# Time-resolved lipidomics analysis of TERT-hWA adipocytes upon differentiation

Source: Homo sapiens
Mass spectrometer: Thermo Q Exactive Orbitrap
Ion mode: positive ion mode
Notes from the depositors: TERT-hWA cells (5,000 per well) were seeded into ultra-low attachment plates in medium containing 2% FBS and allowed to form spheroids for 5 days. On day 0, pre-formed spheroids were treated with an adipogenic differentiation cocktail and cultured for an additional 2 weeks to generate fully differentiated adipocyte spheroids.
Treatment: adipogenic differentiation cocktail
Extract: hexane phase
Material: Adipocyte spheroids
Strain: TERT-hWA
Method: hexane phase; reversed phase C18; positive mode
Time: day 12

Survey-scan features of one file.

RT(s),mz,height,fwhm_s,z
716,448.291,4.6e4,113,-
716,563.370,3.4e4,22,-
719,311.258,2.7e5,16,-
719,726.461,1.1e5,19,-
719,770.651,1.0e5,22,1
719,417.378,6.8e4,183,-
719,300.217,5.1e4,189,-
719,328.321,4.4e4,91,-
719,352.248,3.8e4,35,-
721,657.468,2.9e5,14,1
721,558.510,2.9e5,14,-
721,1155.973,2.8e5,11,1
721,313.273,2.5e5,16,-
721,567.499,1.4e5,11,-
721,725.456,8.9e4,11,-
721,647.440,8.8e4,11,-
721,979.759,7.1e4,14,1
721,474.489,7.1e4,19,-
721,285.243,5.2e4,97,-
721,742.620,4.8e4,16,-
721,450.358,4.8e4,54,-
721,798.683,3.9e4,11,-
721,444.287,3.7e4,35,-
721,326.342,3.6e4,22,-
721,393.287,3.5e4,30,-
721,352.233,3.5e4,94,-
721,384.347,3.5e4,27,-
721,366.264,3.5e4,19,-
721,516.427,3.1e4,22,-
724,374.063,1.9e5,376,-
724,717.388,1.9e5,13,1
724,464.374,1.8e5,433,-
724,715.473,1.4e5,13,-
724,414.183,1.2e5,444,-
724,579.440,1.2e5,13,1
724,754.621,1.2e5,19,1
724,633.486,9.6e4,11,-
724,456.230,5.0e4,121,-
724,478.179,4.3e4,107,-
724,740.765,3.4e4,14,-
727,641.513,1.4e5,24,1
727,460.306,3.6e4,107,-
729,744.171,2.9e5,19,1
729,775.606,1.2e5,22,1
729,636.557,1.1e5,24,1
729,534.489,7.1e4,11,-
729,288.181,4.0e4,94,-
732,267.158,4.6e4,121,-
732,290.196,3.5e4,35,-
735,351.100,1.5e5,127,-
737,349.060,4.5e4,113,-
737,293.173,3.8e4,121,-
737,311.147,3.4e4,21,-
737,337.235,3.4e4,16,-
740,569.434,3.7e5,13,1
740,666.531,2.8e5,13,1
740,671.487,2.6e5,13,1
740,255.059,2.1e5,121,-
740,694.563,1.7e5,13,-
740,545.458,9.3e4,11,-
740,553.461,9.3e4,13,-
740,350.987,4.9e4,259,-
743,372.066,2.0e5,384,-
743,729.564,8.7e4,24,-
743,335.221,4.4e4,67,-
743,429.261,4.0e4,105,-
743,567.892,3.5e4,16,-
743,280.176,3.3e4,21,-
745,724.608,7.3e4,40,1
745,1047.785,7.0e4,11,1
745,286.238,4.8e4,124,-
745,255.196,4.6e4,482,-
745,256.851,4.5e4,27,-
745,271.227,4.3e4,70,-
745,886.770,4.1e4,24,-
745,342.301,3.7e4,24,-
745,270.978,3.7e4,24,-
745,300.254,3.5e4,30,-
748,666.567,2.4e5,13,1
748,381.300,1.8e5,13,-
748,736.645,1.3e5,16,-
748,708.614,9.5e4,13,-
748,694.598,9.1e4,13,-
748,722.630,8.6e4,11,-
748,785.626,6.0e4,38,-
748,359.254,5.2e4,121,-
748,755.581,4.4e4,27,-
748,285.298,4.2e4,107,-
748,674.775,4.1e4,38,-
748,436.858,4.1e4,16,-
748,783.611,4.0e4,24,-
748,313.162,3.9e4,97,-
748,368.872,3.3e4,27,-
751,785.569,1.4e5,24,1
751,551.552,7.2e4,11,-
751,355.283,5.6e4,14,-
751,274.201,5.1e4,124,-
753,605.476,2.3e5,27,-
753,601.524,1.7e5,30,-
753,792.671,1.6e5,24,1
753,261.243,4.4e4,363,-
753,304.300,3.7e4,121,-
756,633.616,3.5e5,14,1
756,640.552,1.8e5,19,1
756,604.579,1.8e5,11,-
756,570.547,1.6e5,16,-
756,710.629,1.2e5,16,-
756,299.258,1.2e5,16,-
756,678.528,1.0e5,11,-
756,668.582,7.3e4,16,-
756,696.614,6.3e4,14,-
756,258.170,3.8e4,97,-
756,251.128,3.8e4,118,-
756,283.226,3.6e4,35,-
756,332.840,3.5e4,19,-
756,906.826,3.4e4,32,-
756,259.205,3.4e4,24,-
759,529.462,2.3e5,14,-
759,609.534,2.0e5,14,-
759,597.486,1.2e5,11,-
759,590.398,9.5e4,441,-
759,353.268,7.9e4,16,-
759,1021.769,6.2e4,16,-
762,678.567,3.7e5,27,1
762,712.609,2.7e5,25,1
762,717.565,2.5e5,19,1
762,706.598,1.2e5,16,-
762,733.538,7.9e4,16,-
762,752.641,7.5e4,94,-
762,829.654,6.3e4,16,-
762,465.358,6.0e4,25,-
762,807.691,5.3e4,16,-
762,316.212,3.8e4,116,-
762,269.074,3.6e4,14,-
764,803.638,2.5e5,16,1
764,683.522,2.3e5,22,1
764,698.594,7.3e4,41,-
764,699.499,7.3e4,11,-
764,781.674,5.2e4,30,-
764,763.555,4.3e4,19,-
767,798.682,1.3e5,22,1
767,533.458,1.3e5,13,-
767,606.480,8.8e4,22,-
767,488.504,8.0e4,22,-
767,586.520,7.3e4,19,-
767,621.449,6.8e4,30,-
767,271.152,4.2e4,22,-
770,558.488,2.2e5,19,1
770,563.445,1.5e5,19,1
770,775.530,1.1e5,16,1
770,765.454,8.3e4,16,-
770,790.656,7.0e4,19,-
770,468.815,6.5e4,255,-
770,454.294,5.5e4,68,-
773,369.352,1.6e5,22,-
773,576.488,1.3e5,16,-
773,480.841,1.2e5,384,-
773,363.172,9.7e4,508,-
773,411.172,9.6e4,49,-
773,276.879,7.3e4,755,-
773,778.656,7.3e4,76,-
773,536.803,6.5e4,536,-
773,777.813,6.3e4,191,-
773,331.223,6.1e4,180,-
773,651.868,5.9e4,186,-
773,439.872,5.9e4,59,-
773,252.997,5.8e4,253,-
773,497.425,5.7e4,127,-
773,393.288,5.7e4,38,-
773,804.673,5.3e4,25,-
773,295.212,5.2e4,205,-
773,312.253,4.5e4,84,-
773,253.216,4.3e4,35,-
773,260.194,3.8e4,81,-
775,703.472,3.7e5,14,1
775,407.295,3.3e5,11,-
775,624.848,2.5e5,600,-
775,749.481,2.5e5,19,1
775,535.474,2.0e5,14,-
775,549.450,1.5e5,11,-
775,604.564,1.4e5,14,-
775,412.854,1.3e5,786,-
775,618.544,1.3e5,14,-
775,682.807,1.2e5,648,-
775,750.561,1.1e5,60,1
775,704.584,1.1e5,22,-
775,1083.929,9.4e4,11,-
775,641.839,9.3e4,409,-
775,1078.974,8.6e4,11,-
775,301.901,7.3e4,503,-
775,285.242,6.2e4,30,-
775,335.221,6.1e4,129,-
775,752.791,6.0e4,202,-
775,388.255,5.9e4,231,-
775,974.813,5.5e4,54,-
775,356.389,5.3e4,261,-
775,820.779,5.0e4,13,-
775,281.165,5.0e4,172,-
775,476.906,4.9e4,24,-
775,557.446,4.6e4,43,-
775,719.855,4.5e4,183,-
775,359.859,4.4e4,97,-
775,567.890,4.4e4,16,-
775,284.994,4.0e4,76,-
775,436.858,3.8e4,16,-
778,804.592,1.9e5,13,1
778,437.876,1.4e5,657,-
778,647.411,1.1e5,11,-
778,427.847,7.5e4,132,-
778,415.273,7.2e4,183,-
778,674.775,6.3e4,38,-
778,1099.901,6.2e4,14,1
778,332.916,5.6e4,274,-
778,272.222,5.2e4,204,-
778,876.733,5.2e4,78,-
778,631.810,4.9e4,59,-
778,494.830,4.6e4,22,-
778,724.608,4.6e4,25,-
778,740.765,4.3e4,46,-
778,723.513,4.0e4,14,-
781,944.738,6.0e4,25,-
781,604.790,5.8e4,194,-
781,313.236,5.1e4,35,-
781,448.350,4.8e4,51,-
781,762.821,4.7e4,33,-
781,368.872,4.4e4,22,-
781,385.235,4.3e4,22,-
783,800.589,1.1e5,11,-
783,470.813,6.9e4,643,-
783,538.800,5.2e4,188,-
783,295.227,4.5e4,183,-
783,334.837,4.4e4,22,-
783,270.978,4.3e4,40,-
786,666.568,2.0e5,24,1
786,274.882,8.9e4,834,-
786,495.834,5.5e4,183,-
786,263.082,4.7e4,151,-
786,514.876,4.7e4,169,-
789,594.510,1.2e5,11,-
789,671.523,1.2e5,24,1
789,599.465,1.2e5,14,-
789,709.826,5.9e4,189,-
789,694.600,4.9e4,19,-
789,349.060,4.3e4,46,-
792,429.241,3.6e5,59,1
792,734.479,3.0e5,14,1
792,762.510,2.5e5,14,1
792,358.251,2.2e5,376,1
792,478.844,1.8e5,441,-
792,600.469,1.1e5,441,-
792,774.574,6.8e4,14,-
792,757.595,5.2e4,59,-
794,640.552,3.6e5,16,1
794,645.507,2.3e5,19,1
794,716.468,2.3e5,16,1
794,668.584,1.2e5,16,-
794,743.502,1.1e5,11,-
794,738.547,1.0e5,14,-
794,766.580,1.0e5,27,-
794,481.285,1.0e5,188,-
794,661.481,7.7e4,14,-
794,271.116,4.9e4,56,-
794,394.302,4.5e4,46,-
794,293.174,4.3e4,46,-
794,402.358,4.2e4,148,-
797,659.501,2.0e5,14,1
797,441.298,1.7e5,191,-
797,596.610,1.1e5,16,1
797,624.642,8.1e4,27,-
797,666.604,7.3e4,14,-
797,391.108,4.5e4,19,-
800,603.523,3.3e5,19,1
800,652.673,1.6e5,19,1
800,638.657,1.6e5,19,1
800,728.582,8.8e4,13,-
800,733.538,8.2e4,11,-
800,350.987,5.5e4,51,-
800,328.321,4.3e4,73,-
802,339.289,8.2e4,27,-
802,348.990,5.8e4,183,-
802,318.191,4.8e4,178,-
802,271.033,4.7e4,38,-
802,631.810,4.2e4,11,-
805,640.587,2.3e5,16,1
805,818.189,1.5e5,16,1
805,577.519,9.4e4,13,-
805,469.330,8.3e4,186,-
805,497.426,4.6e4,22,-
805,448.292,3.6e4,29,-
808,393.299,1.8e5,188,-
808,829.632,1.1e5,13,-
808,434.781,4.3e4,35,-
808,285.298,4.0e4,37,-
810,787.642,1.1e5,24,-
810,251.164,4.5e4,404,-
810,442.303,4.3e4,105,-
810,271.227,3.9e4,19,-
813,607.471,1.9e5,13,1
813,376.060,6.9e4,250,-
813,310.913,4.7e4,364,-
813,280.212,4.0e4,32,-
816,764.677,7.6e4,19,-
816,409.331,5.4e4,16,-
816,478.179,4.5e4,40,-
816,304.300,4.1e4,29,-
816,502.520,4.0e4,11,-
818,806.687,2.2e5,59,-
818,811.642,2.1e5,51,1
818,744.529,1.2e5,13,-
818,726.287,1.1e5,13,-
818,863.675,5.2e4,13,-
818,269.136,4.7e4,46,-
818,276.119,4.4e4,54,-
821,274.201,4.8e4,67,-
824,313.162,4.4e4,56,-
824,762.820,4.1e4,35,-
826,711.554,3.6e5,19,1
826,730.599,2.1e5,16,1
826,704.582,1.7e5,13,-
826,738.625,1.4e5,16,-
826,735.554,1.3e5,11,-
826,744.585,5.9e4,13,-
826,272.259,5.2e4,228,-
829,797.628,1.7e5,29,1
829,359.241,1.5e5,363,-
829,753.526,5.0e4,19,-
832,787.582,3.2e5,19,1
832,538.381,2.0e5,13,-
832,791.531,1.8e5,13,-
832,734.629,1.4e5,40,1
832,256.851,7.5e4,115,-
832,855.646,6.5e4,19,-
832,380.280,5.0e4,175,-
832,456.230,4.5e4,54,-
834,786.574,3.6e5,13,-
834,792.673,2.1e5,29,1
834,814.605,1.3e5,21,-
834,724.610,1.1e5,13,-
834,408.918,5.2e4,218,-
834,305.253,4.9e4,105,-
834,736.643,4.8e4,24,-
834,974.813,4.6e4,83,-
837,549.488,3.6e5,13,1
837,794.687,2.4e5,24,1
837,717.483,2.1e5,13,1
837,793.615,1.6e5,13,1
837,863.486,1.2e5,11,-
837,770.648,8.8e4,13,-
837,261.131,6.2e4,81,-
837,781.675,6.0e4,32,-
837,346.010,5.5e4,336,-
840,1049.800,2.0e5,19,1
840,549.472,1.4e5,13,-
840,826.711,1.2e5,16,-
840,782.687,8.9e4,32,-
840,462.147,7.0e4,169,-
840,829.628,6.4e4,27,-
840,937.674,5.1e4,13,-
842,832.704,2.6e5,40,1
842,837.659,1.9e5,67,1
842,642.569,1.0e5,14,-
842,831.669,8.8e4,21,-
842,355.283,8.4e4,14,-
845,798.574,2.0e5,14,1
845,803.529,1.2e5,27,-
845,807.690,1.2e5,59,-
845,560.423,6.3e4,167,-
845,409.372,5.4e4,116,-
845,285.298,4.7e4,38,-
848,761.570,1.2e5,24,-
848,465.378,6.3e4,247,-
848,263.082,5.2e4,54,-
848,322.223,4.6e4,118,-
850,694.598,3.6e5,22,1
850,732.614,2.8e5,19,1
850,647.404,2.3e5,11,1
850,647.415,2.1e5,11,-
850,699.554,1.7e5,22,1
850,722.631,9.6e4,14,-
850,750.794,8.6e4,633,-
853,701.410,1.7e5,27,1
853,737.571,1.5e5,22,1
853,780.670,1.2e5,43,-
853,785.627,1.0e5,27,-
853,878.742,6.9e4,110,-
853,538.800,5.5e4,46,-
853,262.165,5.5e4,333,-
853,329.230,5.1e4,127,-
853,380.280,5.0e4,51,-
853,495.835,4.9e4,67,-
853,313.162,4.6e4,19,-
856,801.523,3.6e5,14,1
856,746.543,3.4e5,14,1
856,685.437,2.8e5,56,-
856,751.498,2.0e5,14,-
856,571.436,8.4e4,62,-
859,544.474,9.8e4,11,-
859,606.787,4.9e4,48,-
861,548.829,1.0e5,729,-
861,400.828,6.5e4,180,-
